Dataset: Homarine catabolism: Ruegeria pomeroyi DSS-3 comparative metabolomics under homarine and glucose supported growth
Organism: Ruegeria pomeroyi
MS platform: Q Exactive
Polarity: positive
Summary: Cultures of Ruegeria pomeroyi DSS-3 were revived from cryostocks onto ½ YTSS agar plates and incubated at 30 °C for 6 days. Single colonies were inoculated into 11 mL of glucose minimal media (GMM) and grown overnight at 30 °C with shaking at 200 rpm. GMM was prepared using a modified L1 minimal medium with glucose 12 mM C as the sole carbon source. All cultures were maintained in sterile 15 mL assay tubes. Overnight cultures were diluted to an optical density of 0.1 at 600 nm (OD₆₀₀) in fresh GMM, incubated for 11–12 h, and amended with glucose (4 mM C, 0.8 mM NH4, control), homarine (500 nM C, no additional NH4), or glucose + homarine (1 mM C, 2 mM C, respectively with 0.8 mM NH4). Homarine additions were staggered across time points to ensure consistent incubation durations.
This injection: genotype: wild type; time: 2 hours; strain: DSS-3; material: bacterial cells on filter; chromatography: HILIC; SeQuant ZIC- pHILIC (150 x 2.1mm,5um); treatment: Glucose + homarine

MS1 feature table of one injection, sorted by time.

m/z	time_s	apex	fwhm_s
93.0408	77	8.5e4	38
600.4314	77	8.4e4	10
402.2655	77	7.3e4	16
681.3459	77	7.1e4	10
424.3056	77	6.6e4	13
482.3327	78	1.4e5	16
600.3222	78	1.1e5	18
446.2926	78	1.0e5	12
440.2862	78	9.5e4	12
589.2258	78	9.0e4	7
226.8862	78	8.8e4	13
427.3094	78	8.1e4	15
504.3348	78	6.8e4	13
540.3021	79	1.9e5	15
572.3066	79	1.8e5	15
611.3303	79	1.4e5	7
618.4697	79	6.3e4	10
319.1388	79	5.4e4	17
410.2748	80	2.0e5	15
394.2435	80	1.9e5	16
243.6847	80	1.6e5	15
432.2383	80	1.5e5	20
514.3586	80	1.5e5	13
528.3743	80	1.3e5	13
368.3009	80	7.8e4	11
374.2711	80	7.6e4	14
462.3240	80	6.3e4	9
420.2229	81	1.8e5	16
448.3081	81	1.4e5	17
444.2229	81	1.1e5	17
226.8822	81	8.3e4	9
176.1395	81	6.2e4	14
73.0768	81	5.2e4	5
410.2285	82	1.4e5	15
366.2849	82	1.3e5	21
526.2762	82	9.7e4	13
600.2853	82	7.9e4	18
329.1746	82	6.8e4	15
75.1005	82	6.6e4	27
333.2058	82	6.4e4	10
164.1435	83	1.7e5	128
404.2820	83	1.3e5	19
585.2953	83	1.3e5	21
294.2064	83	9.8e4	48
426.1975	83	9.0e4	10
394.2210	83	5.7e4	10
123.8759	83	5.7e4	12
360.2181	83	5.4e4	5
396.2594	84	1.2e5	18
138.0914	84	1.1e5	111
473.2649	84	1.0e5	17
375.1654	84	8.4e4	14
331.1900	84	7.9e4	11
555.3128	84	6.6e4	10
472.3484	84	5.7e4	19
424.3265	84	1.3e5	17
454.3016	84	1.2e5	15
352.2116	84	8.7e4	12
397.1472	84	8.5e4	16
614.3010	84	7.9e4	14
382.2433	84	6.8e4	19
82.0532	84	6.1e4	16
315.1958	84	5.6e4	17
366.1763	85	1.2e5	7
628.2810	85	1.2e5	15
336.2169	85	9.7e4	17
255.1592	85	7.6e4	6
307.1905	85	6.7e4	6
346.2392	85	6.7e4	19
291.1953	85	5.9e4	19
249.1849	85	5.1e4	20
368.2285	85	4.7e4	6
98.9847	85	3.9e4	12
343.1003	86	1.5e5	7
415.2114	86	1.0e5	17
319.1904	86	9.1e4	14
442.3011	86	9.0e4	13
516.3742	86	8.9e4	17
300.2171	86	8.9e4	9
275.1278	86	8.3e4	11
472.3125	86	7.5e4	17
414.3059	86	7.3e4	15
404.2447	86	6.4e4	14
582.2760	86	5.7e4	11
273.1848	86	5.1e4	8
630.2971	87	1.1e5	21
287.2006	87	8.9e4	24
360.2382	87	8.3e4	15
285.1485	87	8.2e4	12
287.1638	87	7.9e4	19
444.3165	87	6.8e4	23
396.2009	87	6.5e4	6
289.1799	87	6.3e4	19
308.1342	87	6.3e4	11
422.2021	87	5.8e4	8
102.1282	87	5.7e4	30
106.0530	87	5.6e4	291
410.2026	88	1.6e5	14
456.3173	88	1.6e5	17
512.2708	88	1.6e5	19
